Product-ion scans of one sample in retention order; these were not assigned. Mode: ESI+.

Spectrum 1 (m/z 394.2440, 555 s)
pic 111.0076 / 2 | pic 129.0182 / 100 | pic 139.0027 / 3 | pic 147.0288 / 3 | pic 157.0133 / 7 | pic 185.0809 / 94 | pic 203.0914 / 16 | pic 213.0757 / 1 | pic 231.0859 / 1 | pic 259.1539 / 17 | pic 305.1595 / 3

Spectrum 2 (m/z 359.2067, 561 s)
pic 111.0077 / 3 | pic 129.0183 / 100 | pic 139.0026 / 12 | pic 147.0289 / 4 | pic 157.0133 / 24 | pic 175.0238 / 2 | pic 183.0654 / 22 | pic 185.0810 / 57 | pic 203.0914 / 2 | pic 213.0757 / 3 | pic 231.0864 / 2 | pic 257.1383 / 7 | pic 259.1537 / 3 | pic 359.2109 / 6

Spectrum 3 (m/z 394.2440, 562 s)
pic 111.0075 / 3 | pic 129.0181 / 100 | pic 139.0024 / 6 | pic 157.0131 / 15 | pic 183.0652 / 4 | pic 185.0807 / 72 | pic 203.0912 / 3 | pic 211.0600 / 1 | pic 213.0756 / 3 | pic 257.1380 / 4 | pic 259.1537 / 12 | pic 341.1959 / 9 | pic 359.2064 / 7

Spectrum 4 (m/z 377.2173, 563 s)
pic 111.0076 / 3 | pic 129.0182 / 100 | pic 139.0025 / 6 | pic 157.0132 / 14 | pic 183.0652 / 3 | pic 185.0808 / 56 | pic 203.0913 / 2 | pic 211.0600 / 1 | pic 213.0757 / 2 | pic 257.1380 / 2 | pic 259.1538 / 3 | pic 341.1961 / 4

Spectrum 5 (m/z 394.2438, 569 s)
pic 107.0853 / 3 | pic 129.0183 / 100 | pic 139.0027 / 6 | pic 157.0133 / 17 | pic 183.0652 / 4 | pic 185.0810 / 87 | pic 203.0917 / 6 | pic 213.0753 / 4 | pic 257.1350 / 3 | pic 259.1538 / 15 | pic 341.1966 / 19 | pic 345.1696 / 2 | pic 359.2105 / 12 | pic 377.1978 / 3

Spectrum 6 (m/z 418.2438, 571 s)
pic 83.0493 / 3 | pic 101.0598 / 18 | pic 111.0441 / 39 | pic 129.0547 / 50 | pic 147.0652 / 29 | pic 165.0916 / 1 | pic 183.1017 / 25 | pic 201.1122 / 100 | pic 255.1591 / 6 | pic 311.1485 / 4 | pic 329.1596 / 12 | pic 337.1646 / 2 | pic 383.2094 / 2 | pic 401.2174 / 30

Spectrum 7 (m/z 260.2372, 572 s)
pic 87.0077 / 1 | pic 111.0077 / 1 | pic 112.0111 / 1 | pic 129.0183 / 59 | pic 130.0216 / 36 | pic 185.0809 / 2 | pic 186.0842 / 5 | pic 260.2372 / 100

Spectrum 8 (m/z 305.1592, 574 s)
pic 111.0077 / 2 | pic 129.0182 / 100 | pic 139.0026 / 4 | pic 147.0289 / 2 | pic 157.0133 / 7 | pic 185.0809 / 40 | pic 203.0912 / 2

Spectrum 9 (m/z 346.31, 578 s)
pic 91.0543 / 3 | pic 114.0917 / 2 | pic 114.1279 / 8 | pic 121.0649 / 4 | pic 126.1278 / 1 | pic 135.0807 / 1 | pic 177.1276 / 10 | pic 199.1332 / 1 | pic 233.1902 / 14 | pic 254.2478 / 2 | pic 278.2196 / 1 | pic 290.2475 / 1 | pic 328.2997 / 1 | pic 346.3107 / 100

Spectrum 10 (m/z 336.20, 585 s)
pic 101.0233 / 5 | pic 111.0075 / 3 | pic 119.0338 / 2 | pic 129.0181 / 100 | pic 139.0025 / 4 | pic 143.0338 / 39 | pic 157.0131 / 4 | pic 171.0288 / 4 | pic 185.0808 / 90 | pic 217.1071 / 20 | pic 259.1537 / 5

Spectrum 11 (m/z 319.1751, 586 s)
pic 101.0233 / 6 | pic 111.0077 / 3 | pic 119.0339 / 4 | pic 129.0182 / 100 | pic 139.0026 / 5 | pic 143.0340 / 35 | pic 153.0182 / 1 | pic 157.0133 / 3 | pic 171.0289 / 4 | pic 185.0809 / 56 | pic 217.1072 / 4

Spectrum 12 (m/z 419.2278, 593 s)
pic 111.0076 / 3 | pic 115.0754 / 40 | pic 129.0182 / 100 | pic 139.0026 / 7 | pic 157.0133 / 14 | pic 185.0809 / 44 | pic 213.0758 / 1 | pic 217.0345 / 3 | pic 243.0863 / 2 | pic 259.1538 / 2

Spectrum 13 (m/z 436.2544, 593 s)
pic 111.0076 / 2 | pic 115.0754 / 49 | pic 129.0183 / 100 | pic 139.0026 / 6 | pic 157.0133 / 15 | pic 185.0810 / 61 | pic 213.0756 / 2 | pic 217.0344 / 6 | pic 243.0863 / 6 | pic 259.1539 / 6 | pic 273.0970 / 2 | pic 317.1593 / 2

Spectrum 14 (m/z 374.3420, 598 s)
pic 83.0856 / 1 | pic 85.1013 / 12 | pic 114.1277 / 11 | pic 126.1277 / 2 | pic 127.1481 / 1 | pic 135.0804 / 3 | pic 166.1227 / 2 | pic 191.1428 / 1 | pic 248.2007 / 2 | pic 261.2212 / 2 | pic 292.2630 / 2 | pic 374.3413 / 100

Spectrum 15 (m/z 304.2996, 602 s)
pic 91.0543 / 34 | pic 212.2375 / 21 | pic 304.2995 / 100

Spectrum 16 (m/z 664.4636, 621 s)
pic 87.0442 / 22 | pic 89.0598 / 100 | pic 121.0649 / 22 | pic 131.0704 / 9 | pic 133.0860 / 73 | pic 147.0806 / 15 | pic 149.0964 / 6 | pic 165.0912 / 14 | pic 177.1125 / 21 | pic 233.1902 / 28 | pic 277.2161 / 43 | pic 321.2426 / 7 | pic 647.4377 / 11 | pic 664.4628 / 8

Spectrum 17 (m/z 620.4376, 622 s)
pic 87.0442 / 20 | pic 89.0598 / 100 | pic 121.0649 / 24 | pic 133.0861 / 74 | pic 147.0805 / 13 | pic 165.0912 / 20 | pic 177.1126 / 25 | pic 233.1903 / 32 | pic 270.3157 / 26 | pic 277.2162 / 49 | pic 321.2427 / 12 | pic 491.2856 / 8 | pic 603.4113 / 18 | pic 620.4361 / 8

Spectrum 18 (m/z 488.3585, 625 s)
pic 87.0443 / 9 | pic 89.0598 / 100 | pic 93.0700 / 12 | pic 121.0649 / 63 | pic 133.0860 / 76 | pic 147.0807 / 18 | pic 165.0912 / 52 | pic 177.1124 / 18 | pic 209.1174 / 22 | pic 233.1902 / 31 | pic 277.2158 / 47 | pic 321.2415 / 8 | pic 359.2070 / 80 | pic 471.3324 / 37

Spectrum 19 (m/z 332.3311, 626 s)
pic 91.0543 / 36 | pic 240.2687 / 22 | pic 332.3309 / 100

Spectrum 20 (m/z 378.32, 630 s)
pic 111.0075 / 3 | pic 129.0180 / 100 | pic 139.0024 / 4 | pic 157.0130 / 8 | pic 185.0806 / 56 | pic 259.1536 / 8 | pic 378.3154 / 20

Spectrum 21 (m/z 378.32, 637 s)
pic 95.0856 / 1 | pic 129.0183 / 25 | pic 139.0026 / 1 | pic 157.0133 / 2 | pic 185.0810 / 20 | pic 259.1540 / 4 | pic 378.3161 / 100

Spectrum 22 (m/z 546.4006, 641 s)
pic 85.1014 / 22 | pic 87.0443 / 11 | pic 89.0598 / 100 | pic 121.0649 / 38 | pic 133.0860 / 79 | pic 147.0805 / 12 | pic 149.0963 / 8 | pic 165.0913 / 27 | pic 177.1125 / 24 | pic 209.1174 / 13 | pic 247.2057 / 29 | pic 291.2318 / 42 | pic 403.2330 / 21 | pic 529.3744 / 21

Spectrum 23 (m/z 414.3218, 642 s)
pic 85.1013 / 21 | pic 89.0598 / 47 | pic 93.0699 / 8 | pic 121.0648 / 65 | pic 133.0860 / 24 | pic 147.0805 / 6 | pic 165.0912 / 43 | pic 177.1123 / 6 | pic 209.1174 / 13 | pic 247.2056 / 5 | pic 271.1540 / 100 | pic 291.2315 / 6 | pic 397.2951 / 7 | pic 414.3162 / 15

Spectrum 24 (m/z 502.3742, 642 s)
pic 85.1013 / 24 | pic 87.0441 / 9 | pic 89.0598 / 100 | pic 93.0701 / 10 | pic 121.0648 / 58 | pic 133.0859 / 69 | pic 147.0806 / 13 | pic 165.0912 / 42 | pic 177.1125 / 21 | pic 209.1173 / 17 | pic 247.2059 / 24 | pic 291.2317 / 42 | pic 359.2066 / 53 | pic 485.3477 / 30

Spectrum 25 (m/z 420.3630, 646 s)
pic 111.0077 / 1 | pic 129.0183 / 36 | pic 139.0027 / 8 | pic 157.0133 / 19 | pic 185.0810 / 23 | pic 213.0758 / 3 | pic 217.0346 / 6 | pic 259.1540 / 7 | pic 273.0968 / 2 | pic 329.1603 / 1 | pic 361.2220 / 1 | pic 420.3629 / 100

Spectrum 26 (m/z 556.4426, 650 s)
pic 85.1013 / 18 | pic 87.0442 / 5 | pic 89.0598 / 100 | pic 97.1012 / 4 | pic 111.1169 / 3 | pic 117.0910 / 7 | pic 133.0860 / 56 | pic 177.1123 / 19 | pic 221.1385 / 3 | pic 257.2475 / 8 | pic 301.2734 / 4 | pic 371.2278 / 5 | pic 447.3474 / 3 | pic 539.4157 / 8

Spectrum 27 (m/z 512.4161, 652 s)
pic 85.1013 / 18 | pic 87.0442 / 4 | pic 89.0598 / 100 | pic 97.1012 / 4 | pic 111.1169 / 3 | pic 117.0911 / 5 | pic 133.0860 / 54 | pic 177.1123 / 16 | pic 213.2215 / 2 | pic 221.1383 / 2 | pic 257.2474 / 7 | pic 301.2734 / 4 | pic 327.2014 / 8 | pic 495.3893 / 12

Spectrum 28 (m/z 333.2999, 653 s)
pic 85.1013 / 55 | pic 89.0598 / 100 | pic 95.0856 / 4 | pic 107.0703 / 6 | pic 121.1013 / 4 | pic 133.0860 / 22 | pic 133.1009 / 3 | pic 135.1173 / 4 | pic 147.1168 / 4 | pic 151.0966 / 59 | pic 161.1325 / 4 | pic 173.1327 / 4 | pic 227.1795 / 4 | pic 283.2417 / 14

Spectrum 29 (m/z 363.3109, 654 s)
pic 83.0857 / 2 | pic 85.1014 / 17 | pic 87.0443 / 1 | pic 89.0598 / 100 | pic 97.1013 / 3 | pic 99.1170 / 2 | pic 107.0704 / 5 | pic 111.1169 / 1 | pic 117.0911 / 1 | pic 133.0861 / 36 | pic 151.0966 / 5 | pic 177.1124 / 6 | pic 195.1229 / 19 | pic 257.2471 / 1

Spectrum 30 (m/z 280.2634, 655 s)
pic 81.0701 / 82 | pic 83.0857 / 57 | pic 95.0856 / 94 | pic 97.1013 / 44 | pic 109.1013 / 67 | pic 121.1012 / 28 | pic 123.1169 / 36 | pic 135.1169 / 27 | pic 147.1169 / 23 | pic 149.1326 / 27 | pic 163.1482 / 24 | pic 245.2264 / 63 | pic 263.2369 / 100 | pic 280.2631 / 70

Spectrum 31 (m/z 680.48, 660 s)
pic 86.0966 / 4 | pic 199.1806 / 3 | pic 227.1759 / 7 | pic 228.1789 / 3 | pic 327.0776 / 11 | pic 340.2614 / 3 | pic 341.2625 / 3 | pic 383.1413 / 25 | pic 439.2037 / 52 | pic 454.3463 / 3 | pic 495.2662 / 100 | pic 551.3290 / 52 | pic 607.3918 / 56 | pic 663.4545 / 33

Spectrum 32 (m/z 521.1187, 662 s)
pic 95.0861 / 5 | pic 109.1014 / 5 | pic 121.1014 / 3 | pic 123.0807 / 3 | pic 145.1011 / 3 | pic 147.0803 / 4 | pic 167.0560 / 3 | pic 223.0640 / 71 | pic 225.0431 / 84 | pic 227.0229 / 17 | pic 229.1602 / 3 | pic 281.0515 / 15 | pic 296.1316 / 3 | pic 299.0616 / 100

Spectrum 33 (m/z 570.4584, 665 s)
pic 85.1013 / 17 | pic 87.0443 / 6 | pic 89.0598 / 100 | pic 117.0913 / 6 | pic 133.0860 / 58 | pic 177.1123 / 18 | pic 223.0640 / 7 | pic 225.0431 / 6 | pic 227.2009 / 31 | pic 237.0795 / 15 | pic 271.2632 / 6 | pic 299.0616 / 13 | pic 371.2293 / 7 | pic 553.4323 / 8

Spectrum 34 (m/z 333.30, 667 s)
pic 81.0701 / 1 | pic 83.0858 / 2 | pic 85.1014 / 19 | pic 89.0598 / 100 | pic 97.1015 / 2 | pic 107.0705 / 6 | pic 130.0862 / 1 | pic 133.0860 / 19 | pic 151.0966 / 34 | pic 283.2423 / 3 | pic 301.2143 / 1

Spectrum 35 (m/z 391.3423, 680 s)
pic 83.0856 / 3 | pic 85.1014 / 17 | pic 87.0443 / 1 | pic 89.0598 / 100 | pic 97.1011 / 4 | pic 107.0704 / 7 | pic 111.1168 / 2 | pic 130.0868 / 1 | pic 133.0860 / 34 | pic 151.0966 / 6 | pic 177.1124 / 6 | pic 195.1228 / 19 | pic 350.2598 / 2 | pic 391.3410 / 4

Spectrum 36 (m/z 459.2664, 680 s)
pic 291.0781 / 49 | pic 347.1412 / 50 | pic 403.2038 / 100 | pic 459.2668 / 10

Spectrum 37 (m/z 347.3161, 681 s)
pic 83.0857 / 2 | pic 85.1014 / 18 | pic 89.0599 / 100 | pic 91.0543 / 2 | pic 97.1013 / 2 | pic 107.0704 / 5 | pic 111.1169 / 2 | pic 133.0860 / 20 | pic 151.0967 / 36 | pic 297.2571 / 2

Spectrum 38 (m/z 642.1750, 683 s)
pic 91.0574 / 27 | pic 107.0523 / 10 | pic 149.0446 / 16 | pic 163.0607 / 44 | pic 167.0559 / 29 | pic 181.0712 / 100 | pic 237.0792 / 34 | pic 239.0953 / 11 | pic 285.0106 / 11 | pic 299.0608 / 13 | pic 344.9760 / 10 | pic 371.0648 / 34 | pic 418.9958 / 42 | pic 593.1215 / 27

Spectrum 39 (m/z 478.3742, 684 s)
pic 83.0854 / 3 | pic 93.0703 / 5 | pic 97.1004 / 3 | pic 99.9488 / 3 | pic 111.1169 / 43 | pic 119.0853 / 4 | pic 133.1004 / 5 | pic 135.1170 / 4 | pic 148.1834 / 4 | pic 153.1276 / 7 | pic 159.1379 / 17 | pic 171.1381 / 100 | pic 199.1690 / 15

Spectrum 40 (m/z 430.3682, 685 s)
pic 81.0702 / 15 | pic 91.0543 / 8 | pic 93.0700 / 100 | pic 95.0856 / 8 | pic 98.0965 / 10 | pic 105.0700 / 8 | pic 107.0856 / 12 | pic 109.1011 / 9 | pic 110.0965 / 19 | pic 133.1013 / 94 | pic 150.1280 / 16 | pic 151.1120 / 77 | pic 168.1384 / 49 | pic 430.3683 / 66

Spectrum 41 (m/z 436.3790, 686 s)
pic 81.0702 / 2 | pic 87.0443 / 25 | pic 89.0597 / 8 | pic 93.0700 / 2 | pic 95.0856 / 7 | pic 103.0755 / 4 | pic 109.1015 / 14 | pic 137.0967 / 4 | pic 140.1077 / 5 | pic 154.1228 / 65 | pic 163.0969 / 17 | pic 171.1390 / 5 | pic 172.1333 / 100 | pic 418.3676 / 7

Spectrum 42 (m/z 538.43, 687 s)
pic 81.0700 / 8 | pic 91.0575 / 10 | pic 109.1022 / 6 | pic 225.0437 / 10 | pic 282.2781 / 13 | pic 283.2608 / 100 | pic 371.0666 / 6 | pic 372.0620 / 7 | pic 419.9942 / 12 | pic 493.3992 / 7

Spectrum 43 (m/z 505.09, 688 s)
pic 91.0575 / 33 | pic 95.0851 / 4 | pic 149.0456 / 7 | pic 167.0551 / 33 | pic 299.0623 / 7 | pic 397.9566 / 6 | pic 400.9846 / 7 | pic 402.9635 / 21 | pic 418.1410 / 9 | pic 418.9961 / 100 | pic 435.1411 / 5 | pic 436.1507 / 6 | pic 441.1566 / 28

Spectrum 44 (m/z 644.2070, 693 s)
pic 91.0575 / 28 | pic 149.0451 / 9 | pic 167.0555 / 23 | pic 223.0644 / 6 | pic 225.0432 / 6 | pic 237.0795 / 100 | pic 297.0468 / 8 | pic 299.0614 / 25 | pic 359.0295 / 15 | pic 371.0648 / 20 | pic 387.0606 / 15 | pic 418.9941 / 9 | pic 475.0042 / 17 | pic 563.0742 / 21

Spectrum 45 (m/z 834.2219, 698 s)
pic 91.0575 / 63 | pic 167.0564 / 16 | pic 223.0642 / 31 | pic 225.0431 / 35 | pic 281.0511 / 11 | pic 285.0094 / 55 | pic 299.0615 / 81 | pic 355.0706 / 100 | pic 359.0289 / 54 | pic 371.0646 / 42 | pic 371.1038 / 19 | pic 373.0781 / 12 | pic 429.0887 / 18 | pic 445.0831 / 63

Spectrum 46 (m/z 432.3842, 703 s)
pic 81.0701 / 12 | pic 91.0543 / 8 | pic 93.0700 / 100 | pic 98.0965 / 16 | pic 105.0700 / 7 | pic 107.0856 / 12 | pic 109.1013 / 5 | pic 110.0965 / 19 | pic 133.1012 / 79 | pic 150.1279 / 14 | pic 151.1119 / 60 | pic 168.1384 / 39 | pic 282.2790 / 14 | pic 432.3816 / 13

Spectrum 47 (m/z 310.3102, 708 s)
pic 81.0700 / 8 | pic 83.0856 / 38 | pic 95.0854 / 29 | pic 97.1011 / 15 | pic 100.0757 / 9 | pic 109.1010 / 10 | pic 121.1013 / 10 | pic 123.1170 / 8 | pic 135.1168 / 13 | pic 149.1328 / 9 | pic 275.2746 / 8 | pic 278.1895 / 9 | pic 293.2833 / 11 | pic 310.3072 / 100

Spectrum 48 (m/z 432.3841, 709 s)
pic 81.0703 / 9 | pic 91.0541 / 8 | pic 93.0700 / 100 | pic 98.0964 / 9 | pic 105.0699 / 7 | pic 107.0856 / 8 | pic 109.1012 / 7 | pic 110.0965 / 19 | pic 133.1013 / 87 | pic 150.1280 / 13 | pic 151.1119 / 58 | pic 168.1385 / 52 | pic 282.2793 / 17 | pic 432.3837 / 28

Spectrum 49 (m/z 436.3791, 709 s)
pic 81.0701 / 2 | pic 95.0856 / 20 | pic 97.1012 / 11 | pic 112.1119 / 2 | pic 122.0964 / 2 | pic 123.0807 / 4 | pic 140.1070 / 48 | pic 172.1333 / 100

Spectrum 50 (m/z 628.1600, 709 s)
pic 91.0574 / 79 | pic 149.0452 / 29 | pic 167.0556 / 76 | pic 223.0638 / 32 | pic 225.0431 / 51 | pic 285.0095 / 28 | pic 297.0457 / 23 | pic 299.0614 / 100 | pic 355.0704 / 54 | pic 359.0289 / 62 | pic 371.0648 / 63 | pic 418.9953 / 28 | pic 475.0037 / 49 | pic 563.0748 / 22

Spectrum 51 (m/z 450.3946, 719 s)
pic 81.0702 / 1 | pic 91.0544 / 1 | pic 93.0699 / 2 | pic 95.0856 / 3 | pic 109.1013 / 12 | pic 111.1169 / 2 | pic 119.0856 / 3 | pic 136.1121 / 2 | pic 137.0962 / 4 | pic 154.1228 / 65 | pic 186.1490 / 100 | pic 418.3685 / 3

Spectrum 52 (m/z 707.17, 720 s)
pic 91.0575 / 28 | pic 286.0093 / 9 | pic 287.0084 / 12 | pic 288.0099 / 5 | pic 301.0587 / 11 | pic 302.0605 / 10 | pic 356.0722 / 13 | pic 357.0706 / 15 | pic 358.0691 / 17 | pic 361.0285 / 11 | pic 362.0277 / 13 | pic 371.1624 / 5 | pic 587.4144 / 47 | pic 707.1752 / 100

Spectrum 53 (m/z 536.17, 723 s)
pic 91.0574 / 12 | pic 149.0449 / 16 | pic 167.0555 / 31 | pic 221.0845 / 3 | pic 223.0638 / 4 | pic 225.0431 / 6 | pic 239.0950 / 8 | pic 281.0505 / 11 | pic 283.0302 / 8 | pic 299.0614 / 100 | pic 344.9767 / 17 | pic 359.0287 / 8 | pic 415.0368 / 12 | pic 503.1075 / 3

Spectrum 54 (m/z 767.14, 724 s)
pic 91.0574 / 33 | pic 93.0539 / 6 | pic 167.0555 / 15 | pic 168.0559 / 4 | pic 169.0522 / 4 | pic 301.0577 / 6 | pic 356.0716 / 4 | pic 357.0697 / 5 | pic 358.0693 / 6 | pic 359.0657 / 4 | pic 361.0266 / 4 | pic 422.9938 / 6 | pic 423.9912 / 4 | pic 767.1366 / 100

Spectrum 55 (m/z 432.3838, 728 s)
pic 81.0701 / 4 | pic 91.0542 / 20 | pic 93.0699 / 35 | pic 95.0856 / 5 | pic 107.0854 / 3 | pic 109.0649 / 3 | pic 110.0965 / 5 | pic 119.0856 / 81 | pic 121.1013 / 3 | pic 136.1122 / 100 | pic 138.1277 / 4 | pic 151.1118 / 34 | pic 168.1384 / 46 | pic 400.3578 / 7

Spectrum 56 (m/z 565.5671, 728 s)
pic 281.2950 / 29 | pic 282.2790 / 100 | pic 299.3055 / 17 | pic 309.3262 / 28 | pic 310.3102 / 98 | pic 327.3369 / 16 | pic 547.5543 / 1 | pic 565.5662 / 10

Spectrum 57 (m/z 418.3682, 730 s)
pic 81.0700 / 5 | pic 83.0855 / 5 | pic 91.0542 / 10 | pic 93.0699 / 36 | pic 95.0856 / 22 | pic 97.1012 / 4 | pic 109.1012 / 12 | pic 110.0965 / 8 | pic 111.0805 / 5 | pic 119.0856 / 31 | pic 136.1122 / 32 | pic 137.0961 / 20 | pic 154.1227 / 100 | pic 282.2789 / 20

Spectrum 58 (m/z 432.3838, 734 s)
pic 79.0544 / 2 | pic 81.0700 / 3 | pic 91.0542 / 18 | pic 93.0700 / 33 | pic 95.0856 / 5 | pic 110.0967 / 5 | pic 119.0856 / 74 | pic 125.0961 / 3 | pic 136.1122 / 100 | pic 138.1277 / 4 | pic 151.1118 / 37 | pic 168.1384 / 46 | pic 282.2788 / 2 | pic 400.3571 / 7

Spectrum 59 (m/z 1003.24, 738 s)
pic 91.0574 / 100 | pic 167.0557 / 30 | pic 285.0091 / 33 | pic 299.0610 / 32 | pic 300.0619 / 26 | pic 301.0594 / 31 | pic 355.0699 / 30 | pic 356.0709 / 30 | pic 357.0681 / 49 | pic 358.0694 / 34 | pic 359.0282 / 26 | pic 360.0285 / 25 | pic 361.0267 / 34 | pic 1003.2452 / 57

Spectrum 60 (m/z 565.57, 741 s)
pic 281.2951 / 29 | pic 282.2789 / 98 | pic 299.3055 / 18 | pic 309.3264 / 30 | pic 310.3102 / 100 | pic 327.3370 / 21

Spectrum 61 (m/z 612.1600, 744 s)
pic 91.0574 / 14 | pic 223.0639 / 33 | pic 225.0431 / 31 | pic 227.0223 / 6 | pic 268.9783 / 3 | pic 281.0505 / 10 | pic 283.0301 / 6 | pic 285.0095 / 17 | pic 297.0822 / 13 | pic 299.0614 / 100 | pic 355.0702 / 49 | pic 371.1014 / 3 | pic 373.0807 / 6 | pic 447.3465 / 2

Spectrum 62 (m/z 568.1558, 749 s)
pic 91.0575 / 21 | pic 107.0522 / 6 | pic 149.0450 / 11 | pic 163.0607 / 25 | pic 167.0556 / 25 | pic 181.0712 / 55 | pic 237.0800 / 9 | pic 283.0303 / 6 | pic 297.0457 / 22 | pic 299.0617 / 23 | pic 344.9770 / 47 | pic 415.0368 / 42 | pic 418.9944 / 6 | pic 519.1024 / 100

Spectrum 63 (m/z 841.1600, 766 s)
pic 91.0574 / 28 | pic 167.0557 / 13 | pic 225.0432 / 4 | pic 227.2013 / 32 | pic 228.2045 / 11 | pic 285.0108 / 5 | pic 287.0067 / 5 | pic 301.0585 / 11 | pic 356.0721 / 4 | pic 357.0697 / 4 | pic 358.0669 / 4 | pic 420.9941 / 3 | pic 421.9964 / 4 | pic 841.1561 / 100

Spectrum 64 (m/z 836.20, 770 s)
pic 91.0576 / 100 | pic 149.0450 / 23 | pic 167.0559 / 49 | pic 223.0647 / 30 | pic 225.0429 / 27 | pic 239.0955 / 18 | pic 285.0096 / 38 | pic 299.0620 / 82 | pic 355.0702 / 85 | pic 359.0295 / 47 | pic 415.0380 / 14 | pic 418.9954 / 48 | pic 429.0924 / 16 | pic 475.0052 / 20

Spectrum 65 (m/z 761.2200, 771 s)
pic 91.0575 / 100 | pic 167.0556 / 36 | pic 223.0639 / 25 | pic 225.0433 / 39 | pic 285.0094 / 59 | pic 286.0097 / 37 | pic 299.0616 / 87 | pic 300.0623 / 66 | pic 301.0592 / 29 | pic 355.0705 / 73 | pic 356.0712 / 70 | pic 359.0290 / 22 | pic 360.0298 / 19 | pic 372.1022 / 16

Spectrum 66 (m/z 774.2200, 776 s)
pic 91.0574 / 11 | pic 167.0557 / 10 | pic 181.0715 / 8 | pic 223.0633 / 5 | pic 225.0433 / 7 | pic 237.0794 / 100 | pic 239.0949 / 5 | pic 299.0615 / 31 | pic 311.0985 / 4 | pic 344.9771 / 5 | pic 355.0717 / 5 | pic 359.0286 / 13 | pic 415.0377 / 5 | pic 429.0867 / 5

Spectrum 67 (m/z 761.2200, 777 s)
pic 91.0574 / 90 | pic 167.0556 / 38 | pic 223.0639 / 29 | pic 225.0431 / 49 | pic 226.0435 / 20 | pic 285.0091 / 47 | pic 286.0094 / 27 | pic 299.0614 / 100 | pic 300.0621 / 72 | pic 301.0591 / 29 | pic 355.0703 / 49 | pic 356.0709 / 53 | pic 359.0287 / 22 | pic 360.0293 / 21

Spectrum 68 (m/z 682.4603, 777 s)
pic 211.9086 / 4 | pic 367.1093 / 7 | pic 383.1425 / 11 | pic 423.1708 / 19 | pic 439.2040 / 5 | pic 441.1825 / 4 | pic 479.2361 / 39 | pic 497.2455 / 22 | pic 535.2986 / 48 | pic 553.3066 / 17 | pic 591.3611 / 91 | pic 609.3692 / 6 | pic 647.4226 / 100 | pic 665.4234 / 5

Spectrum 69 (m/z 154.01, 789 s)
pic 84.9599 / 100 | pic 89.0021 / 23 | pic 89.9509 / 14 | pic 90.0009 / 55 | pic 99.0059 / 19 | pic 99.9872 / 16 | pic 101.0111 / 35 | pic 102.9705 / 27 | pic 112.9668 / 80 | pic 112.9783 / 12 | pic 113.0167 / 13 | pic 113.9639 / 23 | pic 130.9774 / 35 | pic 130.9890 / 18

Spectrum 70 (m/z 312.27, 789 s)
pic 84.9598 / 10 | pic 174.9004 / 3 | pic 191.9139 / 4 | pic 192.9108 / 8 | pic 209.9256 / 3 | pic 210.9216 / 3 | pic 219.9092 / 6 | pic 220.9056 / 4 | pic 237.9209 / 4 | pic 247.9038 / 13 | pic 248.9006 / 17 | pic 265.9141 / 11 | pic 266.9111 / 7 | pic 312.2682 / 100

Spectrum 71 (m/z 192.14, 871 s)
pic 91.0542 / 3 | pic 100.0757 / 7 | pic 109.0644 / 1 | pic 119.0493 / 100 | pic 128.0193 / 2 | pic 192.1384 / 86

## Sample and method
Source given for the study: environmental samples
Acquired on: Q Exactive
Preparation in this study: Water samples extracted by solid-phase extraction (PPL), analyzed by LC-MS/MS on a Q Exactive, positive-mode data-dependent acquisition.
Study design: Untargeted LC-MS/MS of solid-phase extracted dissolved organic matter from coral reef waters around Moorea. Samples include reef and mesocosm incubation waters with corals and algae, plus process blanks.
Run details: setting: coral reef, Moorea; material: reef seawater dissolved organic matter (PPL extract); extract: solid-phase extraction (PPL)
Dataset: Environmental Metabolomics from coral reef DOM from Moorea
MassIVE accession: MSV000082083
